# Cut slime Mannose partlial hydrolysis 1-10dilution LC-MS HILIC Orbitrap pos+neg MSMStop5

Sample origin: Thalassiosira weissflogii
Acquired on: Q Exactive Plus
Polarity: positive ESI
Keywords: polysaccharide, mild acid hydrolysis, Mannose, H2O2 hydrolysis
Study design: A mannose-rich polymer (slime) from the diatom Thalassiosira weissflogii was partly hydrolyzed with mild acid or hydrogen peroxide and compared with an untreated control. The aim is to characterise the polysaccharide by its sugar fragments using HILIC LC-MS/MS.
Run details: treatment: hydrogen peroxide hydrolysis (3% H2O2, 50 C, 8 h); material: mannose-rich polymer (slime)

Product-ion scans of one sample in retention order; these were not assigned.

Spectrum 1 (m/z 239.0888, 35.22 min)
strong (>30%): 222.9077 239.0887
medium (5-30%): 59.0498 89.0601 90.9771 191.8790 214.8952
weak (<5%): 64.0343 103.0756 114.9896 131.1173 133.0861 203.7791 237.1478

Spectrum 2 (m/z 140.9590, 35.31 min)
strong (>30%): 116.9722 140.9590
medium (5-30%): 74.0972 81.0453 118.9675 121.0400 123.0556 124.0871
weak (<5%): 60.0451 61.0363 83.0604 95.0609 100.9567 111.0558 117.9697 125.0714

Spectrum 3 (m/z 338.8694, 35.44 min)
strong (>30%): 320.8590
medium (5-30%): 62.9825 321.8587 322.8569 338.8699
weak (<5%): 278.9032

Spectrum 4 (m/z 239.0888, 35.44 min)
strong (>30%): 222.9077 239.0889
medium (5-30%): 89.0603 90.9773 191.8793 214.8954
weak (<5%): 58.0658 59.0498 95.0864 103.0757 111.0065 131.1185 151.0734 158.1535 194.1921 237.1468

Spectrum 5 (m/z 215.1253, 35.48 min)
strong (>30%): 215.1253
medium (5-30%): 141.0005 158.0271
weak (<5%): 53.0395 57.0707 77.0391 80.9484 95.0496 105.0450 111.0443 142.0037 142.9960 155.0703 159.0300 173.0810 213.1097 213.1457

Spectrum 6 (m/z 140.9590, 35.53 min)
strong (>30%): 116.9721 118.9675 140.9590
medium (5-30%): 74.0971 81.0452 121.0398 124.0868 139.0499
weak (<5%): 57.9353 60.0448 95.0609 117.9697 123.0551 125.0713 132.9661

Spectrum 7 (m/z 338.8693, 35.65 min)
strong (>30%): 320.8590
medium (5-30%): 62.9825 321.8585 322.8564 338.8699
weak (<5%): 278.9034

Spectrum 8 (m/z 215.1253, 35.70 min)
strong (>30%): 215.1254
medium (5-30%): 141.0005 158.0271
weak (<5%): 53.0395 57.0706 71.0860 80.9484 88.0762 95.0496 111.0442 142.0034 155.0702 173.0810 213.1097 213.1454

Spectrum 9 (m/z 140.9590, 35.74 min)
strong (>30%): 116.9722 140.9591
medium (5-30%): 74.0971 81.0452 117.9698 118.9677 121.0397 124.0871
weak (<5%): 57.9355 59.9310 95.0607 98.9616 112.9668 123.0557 125.0710 139.0504

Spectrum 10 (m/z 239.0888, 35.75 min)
strong (>30%): 222.9075 239.0887
medium (5-30%): 59.0498 89.0601 90.9771 214.8953
weak (<5%): 95.0861 111.0807 191.8794 237.1088 237.1477

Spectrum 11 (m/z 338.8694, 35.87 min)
strong (>30%): 320.8592
medium (5-30%): 62.9825 321.8587 322.8567 338.8696
weak (<5%): 278.9033

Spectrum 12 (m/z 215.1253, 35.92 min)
strong (>30%): 215.1254
medium (5-30%): 141.0005 158.0270
weak (<5%): 53.0394 57.0707 71.0862 72.0813 77.0391 80.9485 88.0760 95.0498 111.0442 142.0036 155.0699 173.0808 213.1094 213.1450

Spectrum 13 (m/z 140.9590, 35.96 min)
strong (>30%): 116.9722 140.9590
medium (5-30%): 74.0971 81.0453 118.9675 121.0398 124.0872
weak (<5%): 57.9356 95.0612 113.9637 117.9702 123.0557 125.0713 130.1234 139.0505 139.0756

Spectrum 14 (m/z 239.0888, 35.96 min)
strong (>30%): 222.9078 239.0889
medium (5-30%): 89.0603 90.9772 191.8793 214.8956
weak (<5%): 59.0498 95.0861 117.0920 237.1460

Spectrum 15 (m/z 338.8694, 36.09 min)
strong (>30%): 320.8592
medium (5-30%): 62.9825 321.8587 322.8569 338.8697
weak (<5%): 278.9030

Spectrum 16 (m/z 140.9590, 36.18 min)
strong (>30%): 116.9722 140.9591
medium (5-30%): 74.0969 81.0452 118.9676 121.0397 124.0872
weak (<5%): 57.9356 72.0810 95.0609 98.9615 117.9698 123.0556 139.0504

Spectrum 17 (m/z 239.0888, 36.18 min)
strong (>30%): 222.9077 239.0887
medium (5-30%): 90.9771 191.8790 214.8951
weak (<5%): 59.0499 89.0602 95.0862 131.1177 228.9924 237.1101 237.1469

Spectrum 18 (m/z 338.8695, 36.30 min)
strong (>30%): 320.8592
medium (5-30%): 62.9825 321.8588 322.8570 338.8699

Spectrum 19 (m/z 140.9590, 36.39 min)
strong (>30%): 116.9723 118.9678 140.9591
medium (5-30%): 74.0970 81.0454 121.0398 124.0874
weak (<5%): 57.9356 95.0611 95.0855 98.9617 117.9698 123.0555 125.0710 139.0495

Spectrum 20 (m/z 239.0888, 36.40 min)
strong (>30%): 222.9078 239.0889
medium (5-30%): 59.0499 89.0602 90.9772 191.8798 214.8953
weak (<5%): 95.0858 109.1014 131.1183 210.1231 218.9876 237.1465

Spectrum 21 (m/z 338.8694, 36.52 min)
strong (>30%): 320.8590
medium (5-30%): 62.9825 321.8586 322.8567 338.8696
weak (<5%): 278.9030

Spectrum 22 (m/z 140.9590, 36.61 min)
strong (>30%): 116.9722 118.9676 140.9590
medium (5-30%): 74.0971 81.0452 117.9696 121.0402 124.0871
weak (<5%): 57.9355 60.0451 95.0859 98.9617 125.0709 139.0497

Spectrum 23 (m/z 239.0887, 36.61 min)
strong (>30%): 222.9078 239.0888
medium (5-30%): 89.0601 90.9771 95.0858 191.8792 214.8950
weak (<5%): 57.0705 59.0499 121.9424 130.8379 131.1178 165.0881 237.1479 237.1844

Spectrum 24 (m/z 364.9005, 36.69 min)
strong (>30%): 300.8849 363.1348
medium (5-30%): 90.9770 101.0601 126.0528 278.9030 301.8833 304.1012 362.8475 363.2120
weak (<5%): 133.0856 172.2148 203.0510 304.8335 307.2713 335.8569 363.2510

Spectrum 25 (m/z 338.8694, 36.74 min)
strong (>30%): 320.8591
medium (5-30%): 62.9825 321.8585 322.8567 338.8698
weak (<5%): 278.9036

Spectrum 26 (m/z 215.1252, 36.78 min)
strong (>30%): 215.1252
medium (5-30%): 141.0004 158.0270
weak (<5%): 53.0394 57.0707 77.0392 80.9483 88.0761 95.0497 105.0449 111.0443 142.0034 155.0699 173.0809 213.1093 213.1456

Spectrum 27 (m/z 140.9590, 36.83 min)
strong (>30%): 116.9722 140.9590
medium (5-30%): 74.0972 81.0452 118.9674 121.0400 123.0553 124.0873
weak (<5%): 57.9356 83.0611 95.0606 98.9617 125.0710

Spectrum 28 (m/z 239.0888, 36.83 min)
strong (>30%): 222.9076 239.0887
medium (5-30%): 59.0498 89.0600 90.9769 191.8796 214.8955
weak (<5%): 95.0859 151.0726 237.1468

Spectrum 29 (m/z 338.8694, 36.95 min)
strong (>30%): 320.8591
medium (5-30%): 62.9825 321.8588 322.8570 338.8697
weak (<5%): 278.9025

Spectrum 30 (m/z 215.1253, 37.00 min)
strong (>30%): 215.1254
medium (5-30%): 141.0004 158.0271
weak (<5%): 53.0393 57.0707 80.9483 88.0761 95.0497 111.0442 142.0034 155.0704 173.0806 213.1101 213.1456

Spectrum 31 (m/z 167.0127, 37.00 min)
strong (>30%): 84.9602
medium (5-30%): 102.9706 107.0495 107.0860 125.9863 143.9973 149.0960 150.0549
weak (<5%): 109.0651 120.9810 121.1014

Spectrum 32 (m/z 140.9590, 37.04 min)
strong (>30%): 116.9722 140.9590
medium (5-30%): 74.0971 81.0452 118.9676 121.0397 124.0872
weak (<5%): 57.9355 90.8900 95.0607 114.0900 117.9692 123.0554 125.0707 139.0502 139.0746 139.1112

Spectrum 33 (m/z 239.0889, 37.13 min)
strong (>30%): 222.9077 239.0887
medium (5-30%): 59.0499 89.0602 90.9772 191.8794 214.8949
weak (<5%): 71.9728 103.0756 131.1181 199.2522 237.1084 237.1468

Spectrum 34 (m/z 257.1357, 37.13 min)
strong (>30%): 257.1358
medium (5-30%): 171.0625 248.9399
weak (<5%): 58.9326 85.1013 109.1021 123.0554 155.0685 181.9856 238.8812 255.1205

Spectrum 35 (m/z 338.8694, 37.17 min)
strong (>30%): 320.8591
medium (5-30%): 62.9825 321.8586 322.8566 338.8700
weak (<5%): 278.9024

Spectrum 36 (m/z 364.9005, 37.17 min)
strong (>30%): 300.8849 363.1355
medium (5-30%): 90.9771 262.2123 278.9041 301.8836 302.8830 304.0996 362.8492 363.2089 363.2512
weak (<5%): 57.9077 101.0601 158.9635 159.1410 184.1680 202.0680

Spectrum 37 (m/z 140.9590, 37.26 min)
strong (>30%): 116.9722 140.9591
medium (5-30%): 74.0971 81.0453 117.9703 118.9676 121.0397 124.0872
weak (<5%): 57.9354 95.0610 98.9615 122.0427 123.0557 125.0708 139.0502

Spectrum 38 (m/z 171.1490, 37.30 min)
strong (>30%): 89.0714 171.1492
medium (5-30%): 72.0450
weak (<5%): 66.8930 83.0858 88.9529

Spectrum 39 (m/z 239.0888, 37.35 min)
strong (>30%): 222.9077 239.0887
medium (5-30%): 59.0499 90.9772 191.8796 214.8954
weak (<5%): 57.0706 89.0602 90.9820 95.0857 121.1022 133.0861 237.1097 237.1466

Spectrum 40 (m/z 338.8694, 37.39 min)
strong (>30%): 320.8590
medium (5-30%): 62.9825 321.8587 322.8566 338.8698
weak (<5%): 278.9037
